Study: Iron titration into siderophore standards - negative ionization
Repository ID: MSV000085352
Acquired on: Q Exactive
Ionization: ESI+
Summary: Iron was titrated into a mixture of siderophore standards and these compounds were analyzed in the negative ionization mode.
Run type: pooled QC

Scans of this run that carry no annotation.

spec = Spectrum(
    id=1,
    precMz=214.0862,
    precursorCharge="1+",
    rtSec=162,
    mz_array=[90.9037, 128.9507, 131.9299, 149.9405, 149.9609, 172.9561, 172.9770, 183.9130, 186.0549, 212.0705, 214.0862],
    intensity_array=[8, 2, 47, 58, 2, 5, 3, 2, 2, 4, 100]
)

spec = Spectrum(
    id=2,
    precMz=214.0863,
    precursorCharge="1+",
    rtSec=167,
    mz_array=[90.9037, 128.9509, 131.9299, 149.9404, 149.9606, 167.9511, 172.9565, 172.9773, 183.9124, 186.0549, 201.9229, 212.0706, 214.0862],
    intensity_array=[7, 1, 43, 54, 2, 2, 5, 3, 3, 2, 2, 4, 100]
)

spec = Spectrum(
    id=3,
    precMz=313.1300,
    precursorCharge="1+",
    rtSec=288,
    mz_array=[123.0795, 125.0949, 180.9172, 204.0425, 213.1148, 232.2373, 240.1026, 241.1096, 248.8983, 257.1055, 268.0975, 278.0838, 284.0906, 285.0991, 285.1315, 298.1087, 313.1309],
    intensity_array=[2, 2, 1, 2, 6, 2, 8, 30, 2, 2, 8, 9, 2, 19, 2, 2, 100]
)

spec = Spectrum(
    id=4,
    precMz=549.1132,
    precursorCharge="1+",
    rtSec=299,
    mz_array=[92.0500, 108.0452, 124.0871, 156.0112, 204.0440, 213.1143, 279.0911],
    intensity_array=[3, 7, 12, 13, 37, 3, 100]
)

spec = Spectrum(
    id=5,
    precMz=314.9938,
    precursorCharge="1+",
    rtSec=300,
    mz_array=[263.9040, 268.0966, 269.1002, 273.8900, 278.0816, 286.1080, 287.1105, 291.9003, 314.9955],
    intensity_array=[4, 12, 88, 13, 3, 5, 45, 5, 100]
)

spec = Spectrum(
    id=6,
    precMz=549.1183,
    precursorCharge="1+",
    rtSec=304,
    mz_array=[92.0502, 108.0449, 124.0872, 156.0116, 204.0440, 213.1135, 279.0909],
    intensity_array=[2, 4, 16, 12, 40, 3, 100]
)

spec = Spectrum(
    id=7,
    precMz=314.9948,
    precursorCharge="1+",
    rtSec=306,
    mz_array=[268.0966, 269.1000, 273.8896, 286.1066, 287.1106, 291.8098, 291.8995, 311.6905, 311.7191, 314.9955],
    intensity_array=[8, 65, 8, 4, 30, 3, 4, 3, 2, 100]
)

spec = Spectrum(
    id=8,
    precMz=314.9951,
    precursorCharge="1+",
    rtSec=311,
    mz_array=[77.9189, 77.9226, 80.9483, 83.0537, 213.1110, 224.7754, 268.0965, 268.7923, 269.1003, 273.8888, 286.1081, 287.1105, 291.8996, 311.6872, 314.9956],
    intensity_array=[2, 3, 6, 2, 3, 2, 14, 2, 100, 11, 6, 48, 5, 4, 68]
)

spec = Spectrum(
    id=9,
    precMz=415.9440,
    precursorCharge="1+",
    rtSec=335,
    mz_array=[92.0502, 93.0579, 106.0531, 108.0448, 110.0605, 130.0651, 156.0115, 157.0755, 183.9613, 201.9717, 292.9898, 310.9549, 311.6796, 311.7080, 374.9176, 374.9616, 392.9268, 415.9423],
    intensity_array=[13, 34, 2, 47, 4, 2, 100, 3, 16, 5, 4, 6, 2, 2, 32, 5, 31, 2]
)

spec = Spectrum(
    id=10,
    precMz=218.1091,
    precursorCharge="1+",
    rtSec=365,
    mz_array=[88.9690, 94.9002, 114.9716, 128.9509, 135.9263, 143.9278, 146.9613, 153.9370, 171.9472, 176.9278, 176.9529, 176.9719, 194.9412, 202.0782, 203.0856, 218.1090],
    intensity_array=[2, 4, 2, 19, 40, 1, 5, 54, 4, 5, 9, 5, 3, 1, 23, 100]
)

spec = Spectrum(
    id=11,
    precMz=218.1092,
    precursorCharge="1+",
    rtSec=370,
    mz_array=[88.9690, 94.9001, 125.9169, 128.9510, 135.9265, 146.9615, 152.9388, 153.9371, 171.9480, 176.9279, 176.9531, 176.9717, 194.9413, 202.0772, 203.0856, 218.1092],
    intensity_array=[3, 2, 1, 15, 31, 5, 1, 41, 2, 2, 7, 3, 3, 1, 22, 100]
)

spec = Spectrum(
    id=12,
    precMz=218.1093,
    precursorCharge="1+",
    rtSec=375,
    mz_array=[88.9690, 94.9004, 114.9714, 118.9675, 128.9510, 131.0011, 135.9265, 146.9619, 153.9369, 171.9474, 176.9285, 176.9531, 176.9717, 194.9407, 203.0859, 218.1091],
    intensity_array=[4, 7, 2, 3, 34, 2, 84, 9, 100, 5, 8, 17, 7, 6, 22, 92]
)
